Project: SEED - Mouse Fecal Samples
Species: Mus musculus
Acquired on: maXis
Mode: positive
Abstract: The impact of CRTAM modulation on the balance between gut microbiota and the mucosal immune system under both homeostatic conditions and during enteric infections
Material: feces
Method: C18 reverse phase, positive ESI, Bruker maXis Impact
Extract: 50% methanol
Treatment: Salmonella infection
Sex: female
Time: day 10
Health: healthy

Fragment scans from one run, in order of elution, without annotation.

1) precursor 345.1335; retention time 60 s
strong (>30%): 284.113 327.119
medium (5-30%): 111.054 132.043 134.059 136.075 150.053 151.060 203.082 231.077 242.093 257.105 259.118 285.116 302.123 303.124 328.121
weak (<5%): 194.064 232.108 277.129

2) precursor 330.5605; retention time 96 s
strong (>30%): 162.054 246.006
medium (5-30%): 144.044 163.058 174.023 184.006 202.017 220.026 264.018 282.029
weak (<5%): 190.050 200.001 206.014 238.039 265.018

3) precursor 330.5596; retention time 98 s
strong (>30%): 162.054 246.007 264.018
medium (5-30%): 134.062 144.045 163.057 174.023 184.007 190.048 192.034 202.015 208.059 220.029 229.153 265.017 282.028 300.038
weak (<5%): 206.010 221.030 238.037

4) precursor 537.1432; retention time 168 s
strong (>30%): 205.016 223.027 241.038 371.080
medium (5-30%): 187.006 206.021 224.031 372.084 389.088
weak (<5%): 242.040

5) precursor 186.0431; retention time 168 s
strong (>30%): 107.049 121.064
medium (5-30%): 77.038 91.052 103.053 105.045 122.069 132.994 156.995 159.011 163.978 168.992 175.006

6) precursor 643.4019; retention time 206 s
strong (>30%): 187.144 215.139 229.154 330.202
medium (5-30%): 86.098 142.124 156.082 166.086 173.126 188.145 197.127 199.110 201.122 216.144 227.099 230.155 299.175 314.206 315.209 331.204 415.254 416.260

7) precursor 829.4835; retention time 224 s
strong (>30%): 187.106 310.213 544.312 643.379
medium (5-30%): 70.064 169.133 197.127 284.160 381.287 397.243 403.231 409.282 431.229 432.234 478.308 496.314 526.306 530.293 545.321 615.396 625.369 644.381

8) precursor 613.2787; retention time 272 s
strong (>30%): 142.938 180.101 613.278
medium (5-30%): 181.106 303.168 486.260 611.275
weak (<5%): 144.933 159.111 191.072 304.175 314.182 355.268 411.221 413.263 429.231 430.236 448.250 527.195 528.212 546.215 549.177

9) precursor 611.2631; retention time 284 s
strong (>30%): 142.937 166.085 611.262
medium (5-30%): 148.075 150.089 167.089 168.102 273.159 275.174 291.171 293.184
weak (<5%): 160.951 274.159 276.183 292.173 491.309 609.322

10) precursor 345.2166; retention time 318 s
strong (>30%): 146.060 284.202 285.197 345.216
medium (5-30%): 118.064 147.055 160.061 161.069 162.053 170.062 173.073 184.076 185.075 187.084 199.085 201.065 205.062 206.069 216.063 219.075 286.201 300.200

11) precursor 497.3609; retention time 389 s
strong (>30%): 497.360
medium (5-30%): 109.099 121.101 123.115 147.119 149.132 161.133 163.147 184.075 189.169 203.178 407.191
weak (<5%): 107.085 187.145 245.192 263.200 291.236 421.342 494.308 495.259

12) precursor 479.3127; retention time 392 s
strong (>30%): 479.314
medium (5-30%): 308.295 339.290 340.292

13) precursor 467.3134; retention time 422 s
strong (>30%): 467.313
medium (5-30%): 317.244 339.221 465.298
weak (<5%): 135.117 149.094 318.249 345.243 357.231 464.308

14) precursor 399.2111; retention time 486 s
strong (>30%): 399.209
medium (5-30%): 128.952 156.139 184.071 243.072 244.074 311.297

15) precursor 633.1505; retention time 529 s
strong (>30%): 633.151
medium (5-30%): 329.246
weak (<5%): 119.089 123.038 140.068 223.061 237.109 268.998 284.813 311.295 357.072 630.486 631.460

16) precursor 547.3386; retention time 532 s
strong (>30%): 547.341
medium (5-30%): 137.055 164.008 184.892 298.349

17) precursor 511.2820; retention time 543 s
strong (>30%): 142.937
medium (5-30%): 184.889 256.261 283.264

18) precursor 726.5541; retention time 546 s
strong (>30%): 726.549
medium (5-30%): 142.937 164.918 184.072 312.854 542.497 564.505 666.483 685.449

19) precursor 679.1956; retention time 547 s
strong (>30%): 142.938 538.516
medium (5-30%): 164.921 200.955 224.879 264.268 264.843 306.275 312.290 482.280 511.290 518.490 536.504 539.522 540.524 616.464
weak (<5%): 144.939 226.951 537.509

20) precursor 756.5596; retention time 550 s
strong (>30%): 756.561
weak (<5%): 164.917 184.072 226.954

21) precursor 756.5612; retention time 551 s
strong (>30%): 756.560
weak (<5%): 184.075 216.921 226.948

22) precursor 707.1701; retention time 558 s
strong (>30%): 184.073 707.168
medium (5-30%): 124.999 185.076 200.955 401.303 427.311
weak (<5%): 184.890 186.076

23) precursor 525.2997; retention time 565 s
strong (>30%): 522.597 523.602
medium (5-30%): 142.937 184.887 481.281
weak (<5%): 270.314 298.347

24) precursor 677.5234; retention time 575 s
strong (>30%): 536.503 538.518 539.525
medium (5-30%): 200.953 308.294 326.304 520.509 537.506 540.524
weak (<5%): 266.287 327.312 518.495 550.482

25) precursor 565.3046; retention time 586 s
strong (>30%): 429.331
medium (5-30%): 158.965 282.279 310.314 430.335
weak (<5%): 226.950

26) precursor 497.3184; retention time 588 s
strong (>30%): 158.963 429.333 430.338
medium (5-30%): 90.976 123.041 184.886 226.949 494.566 495.575
weak (<5%): 431.341 495.220 495.327

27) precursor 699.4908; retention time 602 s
strong (>30%): 226.951 669.483 699.490
medium (5-30%): 158.963 184.074 200.949 216.924 311.290 395.269 427.254 428.256 443.348 576.496 628.446 651.473 658.482 670.486 696.649
weak (<5%): 287.189 362.855 457.261 471.337

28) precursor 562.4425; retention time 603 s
strong (>30%): 559.517 562.444
medium (5-30%): 158.965 226.951 282.274 310.311 334.238 560.517
weak (<5%): 90.976 184.885 200.950 267.260 299.301 309.329 312.320 327.338 468.422 559.388 560.388

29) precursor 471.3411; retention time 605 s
strong (>30%): 104.992 471.340
medium (5-30%): 105.996 119.008 200.951 411.317 412.327
weak (<5%): 184.889

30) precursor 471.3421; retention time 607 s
strong (>30%): 104.991 471.340
medium (5-30%): 184.886 200.950 411.321 412.326 469.336 469.386

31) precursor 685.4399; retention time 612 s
strong (>30%): 216.922 226.950 685.436
medium (5-30%): 158.964 200.954 206.887 218.920 243.938 324.201 352.797 410.857 546.490 547.490 617.450 663.456 682.509 683.462

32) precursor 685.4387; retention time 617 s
strong (>30%): 685.436
medium (5-30%): 158.963 216.922 218.919 226.950 237.106 617.458 647.367 683.441 683.545
weak (<5%): 251.125 252.875 324.205 352.891 455.350 457.355 458.355 618.469 683.393

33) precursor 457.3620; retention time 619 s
strong (>30%): 457.359
medium (5-30%): 184.887 455.191 455.335
weak (<5%): 181.081 455.269

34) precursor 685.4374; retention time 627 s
strong (>30%): 685.437
medium (5-30%): 158.963 216.920 218.919 226.950 620.425 682.131 682.460 682.801 683.134 683.424
weak (<5%): 212.118 617.456 682.521 683.586

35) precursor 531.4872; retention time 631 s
strong (>30%): 531.486
medium (5-30%): 90.975 158.963
weak (<5%): 64.979 123.041 184.891 190.921 200.951 226.953 529.343 529.408

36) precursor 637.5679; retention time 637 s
strong (>30%): 158.963 226.951 283.263 637.565
medium (5-30%): 90.975 200.952 227.954 237.111 294.862 311.295 499.374 635.328 635.449
weak (<5%): 181.082 216.918

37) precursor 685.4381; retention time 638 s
strong (>30%): 685.434
medium (5-30%): 90.978 158.963 216.922 226.950 619.463 620.429
weak (<5%): 175.954 200.951 206.893 295.159 683.447 683.566

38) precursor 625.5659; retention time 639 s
strong (>30%): 622.029 625.565
medium (5-30%): 158.963 200.953 216.923 226.951 477.988 540.004 623.032 624.031
weak (<5%): 455.988 558.016 623.386

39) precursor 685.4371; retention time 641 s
strong (>30%): 685.436
medium (5-30%): 90.976 158.965 216.923 218.919 226.951
weak (<5%): 80.945 123.039 189.048 196.102 200.950 243.940 253.115 352.897 671.784 682.498 683.431

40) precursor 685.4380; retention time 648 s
strong (>30%): 685.439
medium (5-30%): 158.961 216.921 218.921 226.951
weak (<5%): 90.976 163.075 175.032 283.268 319.077 352.901 619.420 619.473 682.524 683.306 683.343 683.441 683.523

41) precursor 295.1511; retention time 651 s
strong (>30%): 90.975 158.963
medium (5-30%): 123.040 179.067 195.097 223.092 235.092 237.106

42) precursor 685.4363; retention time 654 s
strong (>30%): 685.437

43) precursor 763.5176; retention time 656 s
strong (>30%): 101.070 226.952
medium (5-30%): 158.962 216.921 218.918 352.896 362.923 420.884
weak (<5%): 102.072 354.891 430.909

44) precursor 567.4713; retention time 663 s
strong (>30%): 226.951 567.472
medium (5-30%): 90.976 158.963 284.293 311.295 564.609 565.612
weak (<5%): 227.955 267.271 282.279 283.262 310.309 312.325 565.313 565.381 565.492

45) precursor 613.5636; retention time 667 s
strong (>30%): 613.564
medium (5-30%): 283.263
weak (<5%): 90.975 123.045 135.000 158.965 177.089 181.085 197.075 216.922 226.952 237.108 255.231 284.264 285.270 295.147 367.207 552.308 610.578 611.347 611.528 611.591

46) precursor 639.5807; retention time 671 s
strong (>30%): 639.580
medium (5-30%): 90.976 216.923 226.953 283.264 311.292
weak (<5%): 135.003 199.043 200.951 210.958 284.263 295.148 312.301 437.106 637.353 637.559

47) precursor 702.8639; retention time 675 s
strong (>30%): 226.951
medium (5-30%): 158.963 294.937 362.925
weak (<5%): 430.910

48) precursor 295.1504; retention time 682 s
strong (>30%): 90.976 237.109
medium (5-30%): 123.041 158.963 179.067 195.098 235.096 235.126 293.134 295.148

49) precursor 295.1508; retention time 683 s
strong (>30%): 90.976 158.964
medium (5-30%): 137.054 179.066 195.097 226.950 235.092 237.112 293.133 293.175

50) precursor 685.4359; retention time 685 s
strong (>30%): 685.436
medium (5-30%): 216.923 226.950
weak (<5%): 101.071 158.962 200.947 218.920 338.161 343.128 683.424 683.629

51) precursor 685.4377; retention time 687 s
strong (>30%): 685.436
medium (5-30%): 226.949
weak (<5%): 80.948 90.976 123.042 158.962 175.030 200.952 216.925 218.920 275.169 311.295 337.160 343.227 682.644 683.365 683.435 683.625

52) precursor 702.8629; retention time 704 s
strong (>30%): 226.951
medium (5-30%): 158.963 362.926 430.913
weak (<5%): 90.977

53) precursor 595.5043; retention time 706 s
strong (>30%): 595.504
medium (5-30%): 90.977 158.963 226.953 237.107 300.289 310.312 311.294 312.324 327.336 593.509
weak (<5%): 181.084 193.085 200.950 254.983 309.327 323.143 338.343 592.639 593.274 593.335 593.378

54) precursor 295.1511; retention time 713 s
strong (>30%): 90.976
medium (5-30%): 123.042 158.962 179.068 226.950 235.092 237.110
weak (<5%): 156.988

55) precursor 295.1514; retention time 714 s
strong (>30%): 90.976
medium (5-30%): 158.964 179.067 226.952 235.097 237.111
weak (<5%): 293.144 293.173

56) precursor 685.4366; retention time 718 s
strong (>30%): 685.437
medium (5-30%): 216.922 226.951
weak (<5%): 90.976 158.964 206.896 218.919 291.160 323.154 336.936 683.343 683.427 683.520 683.631

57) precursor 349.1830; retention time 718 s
strong (>30%): 349.183
medium (5-30%): 90.975 235.094 279.116 291.154 293.134 347.162
weak (<5%): 123.041 158.962 347.208

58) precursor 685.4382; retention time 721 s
strong (>30%): 685.436
medium (5-30%): 158.964 216.923 226.948 683.442
weak (<5%): 123.041 137.055 200.952 218.919 227.954 243.940 270.979 664.628 683.320 683.635

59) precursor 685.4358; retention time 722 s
strong (>30%): 685.436
medium (5-30%): 90.976 158.964 216.921 226.950 243.945 282.282
weak (<5%): 125.018 200.951 264.268 352.911 646.612 665.633 683.379 683.451 683.629

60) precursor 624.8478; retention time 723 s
strong (>30%): 622.029
medium (5-30%): 200.951 226.950 540.005 623.034
weak (<5%): 158.963 477.989

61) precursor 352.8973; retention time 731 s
strong (>30%): 148.087 230.140
medium (5-30%): 80.947 90.975 124.086 231.142
weak (<5%): 189.109 226.950

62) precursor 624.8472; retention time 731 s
strong (>30%): 622.029
medium (5-30%): 540.006 623.033
